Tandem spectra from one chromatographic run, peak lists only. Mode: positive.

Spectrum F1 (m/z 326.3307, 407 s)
111.054 62
145.058 63
153.049 71
229.105 79
239.124 61
243.036 71
244.991 62
265.248 62
278.221 63
281.247 100
284.185 58
303.291 59
311.299 55
324.286 57

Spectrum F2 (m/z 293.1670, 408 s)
100.083 43
102.094 45
121.036 34
135.123 39
145.104 37
160.135 100
161.141 26
163.145 27
179.148 27
192.163 33
223.159 33
255.211 40
258.231 26
274.225 30

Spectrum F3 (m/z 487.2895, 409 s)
155.966 50
156.085 71
251.154 50
259.114 47
269.193 44
285.179 47
320.691 63
352.422 49
358.222 54
385.172 100
405.223 52
422.163 52
481.284 48
484.950 54

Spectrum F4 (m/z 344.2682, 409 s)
106.088 96
107.049 79
141.125 100
155.149 74
236.142 81
239.228 96
245.230 87
263.241 75
296.303 79
310.116 89
325.204 98
326.185 79
326.304 89
342.380 87

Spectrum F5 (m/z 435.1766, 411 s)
121.113 36
135.047 34
227.062 37
313.274 34
320.188 38
347.196 34
355.279 100
356.284 40
370.182 36
417.043 34
432.388 54
433.256 51
433.289 71
433.380 35

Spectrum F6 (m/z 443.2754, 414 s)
144.070 64
177.111 64
179.111 66
249.215 67
256.162 85
280.260 67
283.297 70
309.255 67
379.286 64
384.197 79
420.248 69
439.171 63
440.379 100
441.366 92

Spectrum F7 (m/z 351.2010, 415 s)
96.930 90
99.084 68
151.097 67
179.004 79
204.998 79
209.983 70
233.090 100
295.279 68
309.199 87
322.200 76
333.308 79
336.294 73
349.223 78
349.283 68

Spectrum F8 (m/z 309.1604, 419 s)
115.967 73
135.041 100
147.122 75
225.081 84
245.971 96
247.167 88
251.205 75
267.195 100
287.213 90
289.138 71
291.159 94
291.234 96
307.182 82
307.217 67

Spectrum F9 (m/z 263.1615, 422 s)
111.111 64
129.115 66
138.125 53
142.123 46
151.008 42
160.138 70
199.184 100
205.126 48
210.156 41
223.138 40
228.281 55
241.051 39
261.101 42
261.128 77

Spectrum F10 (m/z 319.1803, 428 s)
127.984 80
160.142 83
178.135 73
188.121 63
220.157 100
252.262 58
275.189 57
279.181 68
304.033 50
307.179 50
316.081 47
317.108 23
317.206 73

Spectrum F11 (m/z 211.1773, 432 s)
91.060 37
95.088 80
109.103 84
111.121 35
123.117 50
135.121 39
151.084 42
151.149 37
171.066 45
171.103 38
180.111 55
193.193 100
193.966 33
209.197 39

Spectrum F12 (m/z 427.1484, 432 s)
195.101 53
199.038 48
211.199 34
230.176 44
273.032 58
287.091 36
293.212 49
343.128 41
348.242 41
367.083 35
369.298 36
373.701 42
385.148 100
425.298 58

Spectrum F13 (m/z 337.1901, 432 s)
76.938 15
111.048 14
165.101 14
166.095 14
173.097 16
179.110 20
245.203 14
248.214 13
271.211 16
286.902 14
291.195 100
305.259 16
335.213 21
335.246 19

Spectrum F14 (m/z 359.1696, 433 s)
128.092 100
135.126 86
139.111 86
171.895 83
231.083 86
232.264 80
235.109 85
246.230 81
279.983 98
283.270 85
303.191 78
309.230 90
339.345 100
343.652 81

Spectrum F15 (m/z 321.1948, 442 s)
98.987 59
135.112 61
138.064 75
142.120 79
177.124 64
192.961 59
207.106 66
221.159 62
275.203 66
278.209 100
305.280 80
312.183 67
319.224 66
319.288 57

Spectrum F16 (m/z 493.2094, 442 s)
107.049 8
135.003 7
221.144 8
251.084 7
265.220 7
293.162 7
321.236 7
335.364 7
412.252 7
413.324 100
414.230 7
414.324 23
471.220 7
491.295 7

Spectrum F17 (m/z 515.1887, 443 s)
142.941 100
208.259 47
232.116 42
283.256 33
303.229 37
367.293 32
380.298 44
391.920 41
415.279 32
435.384 34
449.516 39
457.216 35
506.140 32
512.369 37

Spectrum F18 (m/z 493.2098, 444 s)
105.076 11
181.173 13
203.102 11
223.123 10
294.182 12
354.264 10
412.139 10
413.324 100
414.326 24
435.346 11
473.435 10
477.350 11
481.254 11
490.277 11

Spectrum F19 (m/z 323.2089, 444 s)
99.130 25
163.112 17
187.150 15
219.175 13
221.148 14
227.059 18
237.953 17
259.197 15
277.929 17
311.200 15
321.094 13
321.161 14
321.184 14
321.240 100

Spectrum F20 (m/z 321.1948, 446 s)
131.090 49
132.995 53
176.088 60
218.887 81
224.893 55
235.115 47
272.193 54
278.218 100
282.283 46
282.353 63
295.286 57
305.242 48
312.926 48
319.159 63

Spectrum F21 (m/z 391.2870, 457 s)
133.100 37
141.165 44
149.016 36
149.032 42
151.091 34
177.109 39
195.124 100
219.066 36
269.771 40
284.161 42
329.296 44
347.321 40
361.241 35
389.400 71

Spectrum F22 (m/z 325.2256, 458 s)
112.086 41
155.142 53
177.108 56
191.994 51
204.124 54
218.992 54
245.225 45
246.242 47
259.739 44
277.233 56
278.221 41
279.235 100
283.957 48
292.189 69

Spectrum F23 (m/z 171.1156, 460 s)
101.037 98
128.947 100
140.974 47
148.958 80

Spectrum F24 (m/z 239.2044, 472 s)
93.074 41
95.091 54
97.105 51
98.110 48
99.086 37
101.889 47
111.115 46
115.115 43
123.118 100
131.005 44
151.152 45
157.002 58
237.115 51
237.147 34

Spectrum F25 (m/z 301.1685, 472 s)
104.084 13
110.110 17
159.141 12
176.896 15
220.216 12
240.244 18
241.239 12
257.241 16
258.250 100
259.260 38
274.044 12
277.258 12
286.148 12
299.156 12

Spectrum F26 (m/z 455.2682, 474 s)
119.093 79
184.989 73
199.133 100
269.882 84
309.187 70
331.077 83
341.232 76
384.977 78
406.457 70
412.115 68
413.384 68
415.191 78
421.362 73
453.301 71

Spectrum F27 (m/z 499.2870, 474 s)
204.098 35
205.856 34
211.135 38
219.210 40
265.162 37
298.286 40
381.273 31
405.345 44
463.399 31
481.375 32
482.407 34
496.412 33
497.356 49
497.366 100

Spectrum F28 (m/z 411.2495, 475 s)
115.958 72
132.985 68
134.080 72
135.001 77
191.110 80
287.068 73
295.231 68
304.189 88
345.999 68
348.079 68
369.204 82
383.324 80
387.222 100
409.322 85

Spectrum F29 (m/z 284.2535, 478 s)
97.095 53
97.123 58
112.088 54
124.116 58
128.065 52
129.101 73
138.141 55
139.114 65
143.142 52
148.143 53
167.144 52
221.959 74
225.230 59
247.242 100

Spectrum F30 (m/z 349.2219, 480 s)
137.135 20
229.781 19
233.142 30
248.970 19
253.776 30
259.867 28
277.926 18
309.124 29
321.929 25
323.147 25
338.901 21
343.751 24
347.188 21
347.259 100

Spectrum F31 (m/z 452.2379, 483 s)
130.994 66
157.124 67
173.085 66
188.104 65
198.143 59
247.904 58
260.953 61
293.105 59
366.165 52
411.296 57
413.268 65
449.283 56
449.313 100
450.281 66

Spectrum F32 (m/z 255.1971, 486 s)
97.111 44
104.064 44
111.115 50
123.128 51
136.121 45
167.189 52
172.135 46
173.084 48
191.181 91
207.224 55
209.190 100
210.203 45
216.206 47
219.210 53

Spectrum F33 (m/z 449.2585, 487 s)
163.117 47
167.048 78
349.283 53
370.235 51
381.295 84
382.304 100
384.970 53
397.218 63
406.329 68
407.204 47
409.239 57
421.337 69
447.114 62
447.341 84

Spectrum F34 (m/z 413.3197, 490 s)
105.075 46
163.153 45
171.113 36
199.150 40
245.181 41
287.199 37
314.191 39
317.835 36
327.675 55
394.375 35
395.356 100
411.218 35
411.317 35
413.320 79

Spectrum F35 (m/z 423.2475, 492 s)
112.963 50
145.104 42
241.243 40
248.797 38
270.979 48
301.174 40
315.038 50
322.172 50
355.087 53
365.198 45
380.411 34
385.236 100
421.237 46
421.323 48

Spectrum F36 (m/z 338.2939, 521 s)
121.078 48
135.004 100
135.112 40
136.014 39
149.130 45
153.160 40
156.142 40
171.030 50
193.191 45
301.305 40
303.304 39
304.310 77
305.250 41
321.314 64

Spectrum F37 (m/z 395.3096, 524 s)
105.074 51
109.102 44
117.067 51
137.121 47
145.102 71
159.118 42
161.133 44
171.129 42
213.014 46
241.206 43
313.162 44
393.211 73
393.300 100
393.381 45

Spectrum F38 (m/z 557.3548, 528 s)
182.911 30
270.980 23
355.200 22
440.165 24
447.296 25
454.099 27
462.141 24
507.808 29
550.365 23
553.880 100
553.951 28
554.385 91
554.880 89
555.405 29

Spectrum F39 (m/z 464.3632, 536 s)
135.004 11
177.114 10
200.090 10
255.270 18
256.274 10
270.976 12
313.309 12
314.329 9
318.862 10
404.396 12
427.283 10
447.399 100
447.675 9
448.407 21

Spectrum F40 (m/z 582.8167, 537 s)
133.091 40
243.176 39
255.230 42
301.209 41
431.919 44
508.185 43
534.844 44
550.370 40
579.444 40
579.919 67
580.366 100
580.428 77
580.888 50
580.934 47

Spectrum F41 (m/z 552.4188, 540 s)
117.093 66
125.083 72
151.003 75
198.923 82
250.257 62
279.701 67
314.272 100
373.249 72
381.314 59
413.252 62
517.492 63
528.497 61
534.484 92
550.632 88

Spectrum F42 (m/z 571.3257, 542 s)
185.136 25
214.157 86
243.171 31
272.197 29
301.217 25
302.204 29
317.169 27
330.236 29
339.229 24
347.278 24
359.265 27
388.772 25
417.296 27
569.322 100

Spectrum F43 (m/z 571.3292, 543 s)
173.153 77
175.131 57
243.181 100
301.216 53
330.250 46
335.982 46
360.279 50
479.340 61
501.321 46
538.382 48
538.889 47
552.491 71
569.309 77
569.391 49

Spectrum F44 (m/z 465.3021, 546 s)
135.076 64
257.107 57
259.060 54
265.108 71
279.232 67
281.128 63
299.164 58
315.014 58
331.651 59
349.117 66
367.874 78
443.847 64
463.276 100
463.305 79

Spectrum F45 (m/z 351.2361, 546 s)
125.879 16
136.098 30
160.130 37
217.083 33
217.197 29
218.181 40
231.111 44
296.355 24
325.715 29
349.132 35
349.187 100
349.276 24

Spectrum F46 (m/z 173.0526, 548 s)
88.975 25
109.921 21
120.086 79
125.137 75
133.153 55
142.859 100

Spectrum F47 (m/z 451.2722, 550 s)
135.007 100
185.965 85
198.186 69
207.890 68
242.246 76
314.999 66
315.025 63
317.198 65
318.909 60
332.710 68
385.037 60
413.248 71
417.259 69
448.202 74

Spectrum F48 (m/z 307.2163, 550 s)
129.989 23
134.057 11
134.999 36
169.099 22
169.983 27
180.136 22
247.128 18
260.918 28
305.104 20
305.158 100

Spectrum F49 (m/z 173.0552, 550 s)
83.049 100

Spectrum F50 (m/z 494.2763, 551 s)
135.006 76
158.968 71
243.944 93
253.213 86
270.868 62
315.008 64
391.205 64
409.925 69
423.339 88
460.291 97
469.254 100
491.368 64
491.933 83
492.325 93

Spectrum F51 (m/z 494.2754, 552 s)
133.091 70
135.000 64
271.980 56
272.969 69
360.974 56
381.328 56
447.907 57
455.309 54
463.289 56
475.374 63
477.168 53
491.032 61
491.288 59
492.278 100

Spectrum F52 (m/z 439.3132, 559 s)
129.985 26
240.878 26
287.982 34
306.071 24
314.026 25
315.015 31
324.893 28
331.864 34
355.125 24
372.011 26
377.939 33
410.413 31
437.234 100
437.361 25

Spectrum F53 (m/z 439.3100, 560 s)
122.109 44
135.004 39
235.213 40
265.967 39
291.119 33
359.942 31
373.667 31
375.675 41
383.819 32
409.816 31
436.269 37
436.331 42
437.225 100
437.269 32

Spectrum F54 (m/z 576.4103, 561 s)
135.005 100
175.133 71
255.278 55
310.193 63
315.001 59
329.725 68
422.847 56
507.310 75
533.827 57
551.360 61
551.692 73
573.396 61
574.405 61
574.526 64

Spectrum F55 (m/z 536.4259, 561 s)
160.132 63
249.247 59
263.238 55
270.970 100
281.298 59
294.273 58
298.325 97
301.250 73
315.000 87
448.358 63
458.968 59
467.273 64
507.319 79
533.413 69

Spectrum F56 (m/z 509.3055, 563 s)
110.002 37
135.009 39
226.958 43
238.134 37
257.247 38
372.146 38
374.022 46
412.213 37
412.306 43
414.078 43
460.013 37
465.395 40
507.317 100
507.414 42

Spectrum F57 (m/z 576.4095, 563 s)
135.006 59
270.989 59
300.996 70
315.014 58
323.975 59
336.920 56
370.938 55
461.090 58
508.234 55
545.869 89
561.336 85
573.253 58
573.399 100
573.887 59

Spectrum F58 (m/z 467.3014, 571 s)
135.011 33
188.099 39
226.963 31
265.965 36
270.983 43
296.321 32
329.234 36
330.022 38
332.808 34
369.945 34
381.138 30
464.339 32
465.164 34
465.371 100

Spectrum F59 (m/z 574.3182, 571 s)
136.009 30
238.804 49
245.089 39
265.140 33
267.062 40
325.306 31
327.053 34
399.129 39
437.185 32
571.049 41
571.396 100
572.238 31
572.372 43
572.410 82

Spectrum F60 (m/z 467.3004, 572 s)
135.004 51
135.025 64
171.030 65
180.112 64
265.962 52
270.979 56
377.227 50
383.064 55
393.243 56
404.711 52
410.223 52
411.825 64
431.192 52
465.370 100

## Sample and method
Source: Homo sapiens
Acquired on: maXis
Preparation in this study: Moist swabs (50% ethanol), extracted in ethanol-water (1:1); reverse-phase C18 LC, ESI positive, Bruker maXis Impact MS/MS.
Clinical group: healthy
Method: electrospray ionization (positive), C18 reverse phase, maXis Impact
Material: skin swab
Extract: ethanol-water (1:1)
Study: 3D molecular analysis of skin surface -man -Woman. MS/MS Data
